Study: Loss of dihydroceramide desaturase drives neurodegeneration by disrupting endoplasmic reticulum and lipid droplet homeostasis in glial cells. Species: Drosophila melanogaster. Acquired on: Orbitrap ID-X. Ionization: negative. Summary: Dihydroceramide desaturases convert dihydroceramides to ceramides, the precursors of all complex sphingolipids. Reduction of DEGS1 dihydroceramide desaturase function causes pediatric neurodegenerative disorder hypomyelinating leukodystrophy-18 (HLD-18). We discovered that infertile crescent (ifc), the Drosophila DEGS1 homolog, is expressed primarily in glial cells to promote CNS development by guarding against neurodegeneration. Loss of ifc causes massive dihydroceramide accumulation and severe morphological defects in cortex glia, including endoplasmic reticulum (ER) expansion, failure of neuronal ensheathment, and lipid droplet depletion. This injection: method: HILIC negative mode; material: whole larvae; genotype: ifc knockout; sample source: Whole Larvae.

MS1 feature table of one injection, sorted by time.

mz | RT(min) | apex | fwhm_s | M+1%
178.051 | 1.01 | 1.8e5 | 21 | -
91.022 | 1.01 | 1.7e5 | 18 | -
525.418 | 1.01 | 1.2e5 | 4 | 30
713.497 | 1.01 | 1.1e5 | 6 | -
569.442 | 1.01 | 1.0e5 | 4 | 46
127.076 | 1.01 | 8.5e4 | 8 | -
569.275 | 1.01 | 7.6e4 | 3 | -
738.511 | 1.01 | 6.5e4 | 3 | -
717.527 | 1.01 | 6.3e4 | 4 | -
297.047 | 1.01 | 5.9e4 | 2 | -
116.025 | 1.01 | 5.8e4 | 13 | -
597.306 | 1.01 | 5.7e4 | 3 | -
697.294 | 1.01 | 5.3e4 | 3 | -
527.432 | 1.01 | 5.1e4 | 5 | 50
568.429 | 1.01 | 5.1e4 | 4 | -
741.523 | 1.01 | 5.0e4 | 2 | -
116.929 | 1.01 | 4.5e4 | 19 | -
116.043 | 1.01 | 4.3e4 | 4 | -
273.171 | 1.01 | 3.8e4 | 8 | -
541.413 | 1.01 | 3.6e4 | 4 | -
201.991 | 1.01 | 3.6e4 | 5 | -
113.036 | 1.01 | 3.6e4 | 28 | -
551.398 | 1.01 | 3.5e4 | 2 | 51
499.401 | 1.01 | 3.1e4 | 3 | -
538.521 | 1.01 | 3.0e4 | 3 | -
295.122 | 1.01 | 2.9e4 | 6 | -
554.414 | 1.01 | 2.7e4 | 3 | -
149.061 | 1.01 | 2.3e4 | 6 | -
167.071 | 1.01 | 2.2e4 | 6 | -
197.119 | 1.01 | 2.1e4 | 7 | -
137.036 | 1.01 | 2.1e4 | 5 | -
136.052 | 1.01 | 2.0e4 | 8 | -
357.213 | 1.01 | 2.0e4 | 9 | -
227.104 | 1.01 | 1.7e4 | 3 | -
243.124 | 1.01 | 1.7e4 | 8 | -
285.126 | 1.01 | 1.7e4 | 4 | -
79.391 | 1.01 | 1.6e4 | 5 | -
455.447 | 1.01 | 1.5e4 | 7 | -
185.082 | 1.02 | 1.9e5 | 6 | 15
143.071 | 1.02 | 1.8e5 | 7 | 8
418.326 | 1.02 | 1.3e5 | 5 | 13
567.428 | 1.02 | 1.1e5 | 4 | 41
313.078 | 1.02 | 9.2e4 | 6 | -
130.087 | 1.02 | 8.7e4 | 20 | -
214.145 | 1.02 | 7.6e4 | 3 | -
114.056 | 1.02 | 5.9e4 | 21 | -
293.151 | 1.02 | 5.7e4 | 4 | -
697.290 | 1.02 | 4.8e4 | 5 | -
550.412 | 1.02 | 4.6e4 | 4 | 47
200.093 | 1.02 | 4.5e4 | 5 | -
552.429 | 1.02 | 4.5e4 | 4 | 38
111.020 | 1.02 | 3.4e4 | 11 | -
425.306 | 1.02 | 3.4e4 | 3 | -
161.082 | 1.02 | 3.3e4 | 5 | -
243.160 | 1.02 | 3.1e4 | 5 | -
171.066 | 1.02 | 2.7e4 | 7 | -
387.224 | 1.02 | 2.3e4 | 3 | -
510.489 | 1.02 | 1.8e4 | 6 | -
201.077 | 1.02 | 1.8e4 | 3 | -
684.461 | 1.02 | 1.8e4 | 4 | -
70.816 | 1.02 | 1.7e4 | 6 | -
160.044 | 1.02 | 1.2e4 | 3 | -
400.307 | 1.03 | 1.4e5 | 6 | -
713.499 | 1.03 | 8.5e4 | 1 | -
660.463 | 1.03 | 7.8e4 | 4 | 51
717.531 | 1.03 | 4.3e4 | 4 | -
553.413 | 1.03 | 3.5e4 | 4 | -
384.312 | 1.03 | 3.4e4 | 5 | 28
125.097 | 1.03 | 3.0e4 | 4 | -
192.067 | 1.03 | 3.0e4 | 4 | -
150.056 | 1.03 | 1.5e4 | 6 | -
633.434 | 1.03 | 1.3e4 | 3 | -
117.056 | 1.03 | 1.9e5 | 2 | -
569.444 | 1.03 | 7.9e4 | 3 | -
241.120 | 1.03 | 7.9e4 | 4 | -
527.434 | 1.03 | 3.8e4 | 3 | -
235.170 | 1.03 | 3.3e4 | 6 | -
196.985 | 1.03 | 3.1e4 | 4 | -
585.511 | 1.03 | 2.8e4 | 4 | -
220.065 | 1.03 | 2.5e4 | 3 | -
403.306 | 1.03 | 2.3e4 | 6 | -
121.076 | 1.03 | 2.3e4 | 4 | -
661.531 | 1.03 | 2.3e4 | 5 | -
189.077 | 1.03 | 2.2e4 | 5 | -
132.020 | 1.03 | 1.7e4 | 7 | -
371.230 | 1.03 | 1.6e4 | 3 | -
169.087 | 1.04 | 7.5e4 | 10 | -
233.155 | 1.04 | 5.4e4 | 4 | -
241.057 | 1.04 | 4.7e4 | 5 | -
275.104 | 1.04 | 4.3e4 | 4 | -
157.051 | 1.04 | 3.6e4 | 8 | -
220.147 | 1.04 | 3.5e4 | 5 | -
153.023 | 1.04 | 2.6e4 | 2 | -
227.093 | 1.04 | 2.0e4 | 8 | -
227.195 | 1.04 | 1.7e4 | 3 | -
218.986 | 1.04 | 1.7e4 | 6 | -
265.120 | 1.04 | 1.6e4 | 8 | -
219.176 | 1.04 | 1.4e4 | 4 | -
97.066 | 1.04 | 1.3e4 | 9 | -
240.059 | 1.05 | 6.1e4 | 5 | -
